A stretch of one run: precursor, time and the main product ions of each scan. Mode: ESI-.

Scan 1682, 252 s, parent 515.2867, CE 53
79.9578;100
81.9536;66
80.9656;14
91.9899;12
82.9612;10
106.9823;8
108.9779;7
124.0089;6
320.2125;5
80.9573;5

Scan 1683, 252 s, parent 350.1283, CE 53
79.9577;100
124.0087;29
91.9885;24
91.9939;23
288.1270;18
93.9742;15
70.0388;12
350.1287;12
251.1531;11

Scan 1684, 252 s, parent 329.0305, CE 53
79.9578;100
124.0088;28
91.9883;19
80.9655;14
307.2474;12
95.0019;11
169.1793;10
89.9859;10
60.0527;9

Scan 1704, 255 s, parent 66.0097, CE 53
66.0098;100
57.6122;1

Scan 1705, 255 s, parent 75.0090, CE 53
75.0090;100
62.8568;20
54.0352;18

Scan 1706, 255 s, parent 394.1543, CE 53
79.9577;100
124.0088;64
91.9888;16
91.9946;14
162.9163;9
223.8055;8
199.0739;8
362.8713;8
110.9632;8
78.0188;8

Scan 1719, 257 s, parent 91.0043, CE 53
61.6437;100
57.2162;98

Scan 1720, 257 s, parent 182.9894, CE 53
68.9958;100
112.9871;26

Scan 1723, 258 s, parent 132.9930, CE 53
68.9958;100
112.9870;14
68.9258;6
70.9926;5
69.9355;5

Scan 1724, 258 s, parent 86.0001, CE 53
86.0003;100
59.7971;9
51.1973;6

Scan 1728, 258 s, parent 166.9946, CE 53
68.9958;100
91.9942;17
83.4330;16
78.1276;15
112.2639;14
50.3121;13

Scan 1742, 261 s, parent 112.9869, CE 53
68.9959;100
112.9870;4

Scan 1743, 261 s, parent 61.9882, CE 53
61.9883;100

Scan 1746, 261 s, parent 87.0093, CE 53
87.0098;100
76.6814;94
65.5690;66

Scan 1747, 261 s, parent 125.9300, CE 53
125.9301;100
91.9890;35
91.9940;29
112.0374;21

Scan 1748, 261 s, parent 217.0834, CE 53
91.9919;100
101.0730;39
186.0987;27
179.9071;22

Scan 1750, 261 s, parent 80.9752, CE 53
77.6788;100
70.9885;94
58.9727;94

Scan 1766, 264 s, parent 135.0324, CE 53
92.0262;100
135.0327;65
65.0145;43
66.0098;16
89.0253;6
106.0301;3
133.0172;2

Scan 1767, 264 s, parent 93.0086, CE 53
93.0104;100
65.0146;93
64.0068;55
65.9986;51

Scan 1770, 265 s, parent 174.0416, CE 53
88.0411;100
58.0299;41
174.0420;25
88.0937;19
95.9176;18

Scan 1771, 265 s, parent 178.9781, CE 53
84.9912;100
91.9918;61
123.2815;16
148.7507;16
169.6703;14
147.2746;14
79.2193;14
160.3223;13
130.0698;12

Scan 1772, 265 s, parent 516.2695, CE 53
408.2840;100
81.9538;69
79.9578;48
91.9906;39
407.2811;19
193.7933;10
111.0350;9
197.9641;9
216.1429;9
58.0166;9

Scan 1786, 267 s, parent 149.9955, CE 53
149.9959;100
106.0061;41
91.9923;15
70.8808;13

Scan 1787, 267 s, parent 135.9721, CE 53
93.0298;100
135.9724;79
92.0264;36
66.0179;28
93.0235;27
65.0145;27
66.0098;11
80.9658;8
67.0132;7
107.0334;4

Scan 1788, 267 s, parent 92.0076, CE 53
60.0451;100
77.5039;84

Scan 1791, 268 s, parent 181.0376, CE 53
92.0262;100
135.0327;62
65.0145;35
91.9924;19
66.0099;12
80.9654;5
74.9674;3
91.0736;3

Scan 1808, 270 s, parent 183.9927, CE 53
68.9959;100
69.9992;48
113.9904;22
112.9874;11
102.0661;3

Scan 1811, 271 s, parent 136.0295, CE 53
93.0302;100
66.0179;37
92.0262;33
65.0145;29
93.0239;27
66.0102;10
67.0131;8
67.0073;5
134.0216;4
80.9660;3

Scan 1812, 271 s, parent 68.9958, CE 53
51.6855;100

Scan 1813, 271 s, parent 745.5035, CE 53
78.9594;100
745.5073;30
279.2324;18
91.9891;12
255.2339;9
96.9708;4
152.9974;4
426.4092;3

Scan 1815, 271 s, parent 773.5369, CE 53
78.9595;100
773.5383;42
279.2345;14
283.2644;9
152.9976;6
255.2330;5
457.8646;5
91.9913;5
732.0027;5
715.5168;5

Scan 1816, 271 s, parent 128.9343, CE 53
84.9437;100
99.9271;16
64.0253;15
91.9931;13
54.9425;12

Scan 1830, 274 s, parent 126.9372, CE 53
82.9466;100
91.9895;14
73.0673;7

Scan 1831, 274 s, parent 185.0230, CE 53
68.9957;100
91.9926;40
100.8870;23
101.0799;23
180.9673;21
98.9121;20
112.8584;18
50.0561;16

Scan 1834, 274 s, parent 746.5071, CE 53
78.9595;100
746.5132;32
279.2337;9
310.0418;8
654.0585;7
98.0984;6
280.2358;6
221.9331;6
56.0356;5
52.9807;4

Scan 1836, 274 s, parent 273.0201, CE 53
68.9959;100
89.0252;30
91.9890;12
112.9869;10
56.9835;8

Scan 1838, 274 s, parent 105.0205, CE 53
105.0208;100
72.9934;43
99.6529;17
103.1704;16
68.8736;14

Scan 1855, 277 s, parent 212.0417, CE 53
61.9883;100
91.9897;3
83.9993;2
189.9980;2

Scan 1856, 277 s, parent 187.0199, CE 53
58.0298;100
91.9892;53
127.0536;37
69.9010;30
175.1532;29
69.9757;27

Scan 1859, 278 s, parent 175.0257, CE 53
87.0095;100
175.0280;53
99.3278;50
61.5516;42
51.1816;41
51.8221;37
62.3161;37

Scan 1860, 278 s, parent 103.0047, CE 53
59.0138;100
61.9885;16
56.5579;14
62.2709;13
89.6274;12

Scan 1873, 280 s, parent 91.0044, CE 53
81.9663;100
56.9194;92
74.1741;92

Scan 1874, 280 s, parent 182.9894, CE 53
68.9958;100
112.9871;26

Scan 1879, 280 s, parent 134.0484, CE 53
134.0487;100
107.0377;46
92.0261;35
91.9901;16
65.0145;15
75.0035;7
76.0495;7
54.9878;5

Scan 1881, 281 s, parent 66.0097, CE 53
66.0098;100

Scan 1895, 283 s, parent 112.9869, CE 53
68.9959;100
112.9871;4

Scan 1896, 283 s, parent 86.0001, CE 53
86.0002;100
72.7991;3
66.7951;3
50.5167;3
53.1804;3
50.7125;3
56.1285;3

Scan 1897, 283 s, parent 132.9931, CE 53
68.9959;100
112.9870;15
70.9648;4

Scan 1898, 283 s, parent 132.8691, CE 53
68.9958;100
132.8692;75
112.9870;17
91.9940;14
91.9882;12
56.0466;6
62.9240;5

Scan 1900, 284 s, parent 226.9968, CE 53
110.5840;100
86.0793;97
147.6058;96
89.3840;83
110.5751;82
70.1664;79
51.2098;77

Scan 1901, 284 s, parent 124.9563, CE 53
96.9611;100
79.9578;11
50.5732;6
67.1832;5
68.7360;5
72.5005;5
54.5075;5
62.6995;4
56.4426;4

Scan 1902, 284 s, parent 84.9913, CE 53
84.9912;100
52.8319;9
58.5678;9

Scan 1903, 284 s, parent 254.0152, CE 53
61.9883;100
164.2072;7
104.0388;7
102.0118;6
59.0278;6
74.0174;6
63.0518;6
172.8235;6

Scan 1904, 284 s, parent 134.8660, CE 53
92.0262;100
65.0146;38
66.0099;15
134.8668;9
133.0172;3
89.0251;3
99.9267;3
106.0298;3

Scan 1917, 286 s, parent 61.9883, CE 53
61.9883;100

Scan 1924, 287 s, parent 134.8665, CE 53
92.0263;100
65.0146;41
134.8669;30
66.0099;16
91.9900;8
99.9273;7
89.0253;6
133.0168;4
106.0298;2

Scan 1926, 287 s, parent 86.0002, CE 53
73.6356;100
72.5933;89
59.4483;82
51.0113;80

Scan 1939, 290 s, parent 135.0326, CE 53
92.0262;100
135.0328;68
65.0145;44
66.0098;16
99.9268;12
89.0252;8
106.0296;3

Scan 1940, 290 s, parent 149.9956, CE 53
149.9955;100
106.0060;53
74.0511;14
108.8645;13
68.0194;12

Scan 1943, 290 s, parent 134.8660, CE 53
92.0263;100
134.8668;56
65.0146;43
66.0098;17
89.0250;11
99.9270;8
133.0170;3
106.0300;3
91.0139;2

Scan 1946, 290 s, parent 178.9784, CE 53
84.9913;100
157.9977;8
176.8942;7
151.9697;6
75.0188;6
53.9394;6
88.0053;6

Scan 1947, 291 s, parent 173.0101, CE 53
91.9886;100
71.0142;73
91.9938;71
96.9942;57
59.0393;50
89.8646;46

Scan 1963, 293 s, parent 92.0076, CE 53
86.6828;100
81.8376;95
78.9150;86
80.2123;84
51.9857;72

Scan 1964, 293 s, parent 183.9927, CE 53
68.9959;100
69.9993;43
113.9904;24
112.9870;12
91.9907;3
75.0824;3
129.9445;3
65.9834;3

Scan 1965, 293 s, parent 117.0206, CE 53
73.0297;100
99.9268;52
117.0206;24
91.9923;16
99.0101;6

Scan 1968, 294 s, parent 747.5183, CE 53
78.9595;100
747.5226;28
91.9917;16
281.2502;15
255.2338;9
416.3589;5
605.1991;4
334.0066;4
108.8538;4
74.0101;3

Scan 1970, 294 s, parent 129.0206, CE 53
84.9435;100
69.2112;11
74.6537;11
66.5361;9
86.4901;9
75.0933;9

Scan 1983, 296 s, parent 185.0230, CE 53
68.9959;100
96.9613;38
111.0465;17
87.9505;17
139.1692;16
51.9730;13

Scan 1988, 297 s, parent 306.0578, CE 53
61.9884;100

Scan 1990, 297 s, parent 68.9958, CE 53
65.7819;100
60.6186;85
50.5299;74
53.7586;70

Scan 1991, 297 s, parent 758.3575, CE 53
79.9577;100
514.2846;61
80.9656;14
106.9819;9
124.0086;5

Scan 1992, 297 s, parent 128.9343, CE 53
84.9437;100
85.0302;20
99.9272;16
70.1539;9
64.4880;9
63.3594;8

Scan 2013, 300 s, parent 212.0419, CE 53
61.9883;100
91.9889;15
91.9953;5
182.0317;3

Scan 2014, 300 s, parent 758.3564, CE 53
79.9578;100
515.2881;46
514.2839;17
80.9657;13
106.9823;7
91.9941;5
124.0088;4
91.9876;3

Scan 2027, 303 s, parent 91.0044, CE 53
78.9099;100
64.9981;92
79.1698;86
68.3076;84
74.0971;81
52.3453;72

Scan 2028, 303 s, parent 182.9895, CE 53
68.9958;100
112.9871;28

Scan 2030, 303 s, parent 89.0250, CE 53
89.0251;100
71.0143;2

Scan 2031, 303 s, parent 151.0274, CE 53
109.0251;100
108.0219;41
65.9987;23
109.0187;19
67.0019;18
127.0360;13
91.9935;10
91.9878;8
81.9903;6

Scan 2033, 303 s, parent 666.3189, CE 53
79.9578;100
514.2850;69
80.9657;15
106.9821;10
124.0088;5
666.3179;3

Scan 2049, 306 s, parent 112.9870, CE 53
68.9958;100
112.9872;4

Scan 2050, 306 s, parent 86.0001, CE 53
86.0002;100
76.1402;6
79.5369;6
53.2792;6
74.9069;6
55.6821;6
77.2227;5
51.9102;5
63.8526;5
54.2845;5

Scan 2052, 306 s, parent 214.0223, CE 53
61.9883;100
151.0274;21
108.0215;15
126.0324;3

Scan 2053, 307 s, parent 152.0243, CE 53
109.0252;100
108.0217;37
67.0019;22
109.0187;20
65.9985;18
127.0359;13
91.9920;5
117.1465;3
66.9958;3

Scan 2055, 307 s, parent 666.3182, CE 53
79.9578;100
515.2878;50
80.9657;14
514.2836;13
106.9822;10
124.0089;4
80.9574;2

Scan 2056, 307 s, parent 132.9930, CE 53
68.9959;100
112.9872;16
91.9886;11
127.0291;8
77.8960;7
78.8712;7
63.9262;6

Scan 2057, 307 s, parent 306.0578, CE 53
61.9883;100
91.9904;5
62.9855;5
230.0767;3

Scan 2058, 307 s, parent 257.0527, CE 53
151.0275;100
108.0218;76
91.9915;32
105.0208;29
126.0329;18
79.9835;13

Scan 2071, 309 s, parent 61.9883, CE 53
61.9884;100

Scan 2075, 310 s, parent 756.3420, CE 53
79.9578;100
512.2682;53
91.9907;15
80.9656;13
106.9823;9
638.2573;4
249.1642;3
411.7292;3
175.0384;2

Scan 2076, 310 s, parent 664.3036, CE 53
79.9577;100
512.2686;52
80.9657;13
106.9825;10
91.9931;6
124.0091;4
512.3391;4
543.2504;3
303.1328;3
192.9734;3

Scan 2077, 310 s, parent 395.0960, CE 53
151.0273;100
108.0217;83
152.0316;35
91.9922;31
368.9124;24
109.0253;23
343.9811;20
86.0248;19

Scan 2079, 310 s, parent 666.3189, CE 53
79.9578;100
516.2860;89
81.9537;57
515.2885;20
82.9614;11
80.9658;10
106.9820;9
81.9619;8
514.2852;8
108.9783;7

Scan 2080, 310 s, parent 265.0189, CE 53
68.9960;100
91.9929;31
108.0218;20
96.9614;19
74.8869;13
70.9296;12
55.9243;12
60.9908;12

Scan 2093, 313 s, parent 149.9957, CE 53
149.9958;100
106.0062;54
108.0218;46
134.8746;21
95.0542;20

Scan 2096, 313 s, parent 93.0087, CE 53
93.0102;100
65.0146;93
65.9984;21
60.0796;15

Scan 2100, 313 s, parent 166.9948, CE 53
68.9958;100
73.8833;17
72.9524;17
81.2139;14
65.5082;14
63.1250;14
53.6753;13

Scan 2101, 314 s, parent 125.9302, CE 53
91.9928;100
125.9302;82
107.1267;17
113.0959;17

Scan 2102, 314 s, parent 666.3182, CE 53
79.9576;100
516.2866;86
81.9535;62
91.9925;21
515.2863;21
80.9657;14
106.9822;10
82.9616;9
380.4458;6
108.9780;5

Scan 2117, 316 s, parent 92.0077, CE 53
62.2302;100
65.6300;97
79.1063;93
58.7359;93
59.2373;88
70.2711;81

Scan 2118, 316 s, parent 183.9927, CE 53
68.9959;100
69.9992;51
113.9904;27
112.9873;9
91.9913;5
103.0578;3
60.0183;3
95.9028;3
125.8790;3
79.8699;3

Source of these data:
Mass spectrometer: Thermo Q Exactive Orbitrap
Study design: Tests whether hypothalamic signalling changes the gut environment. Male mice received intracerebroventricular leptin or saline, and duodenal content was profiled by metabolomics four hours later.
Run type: pooled QC
Sample: material: Duodenum; chromatography: HILIC; Merck SeQuant ZIC-HILIC (150 x 2.1 mm, 5 µm)
Dataset: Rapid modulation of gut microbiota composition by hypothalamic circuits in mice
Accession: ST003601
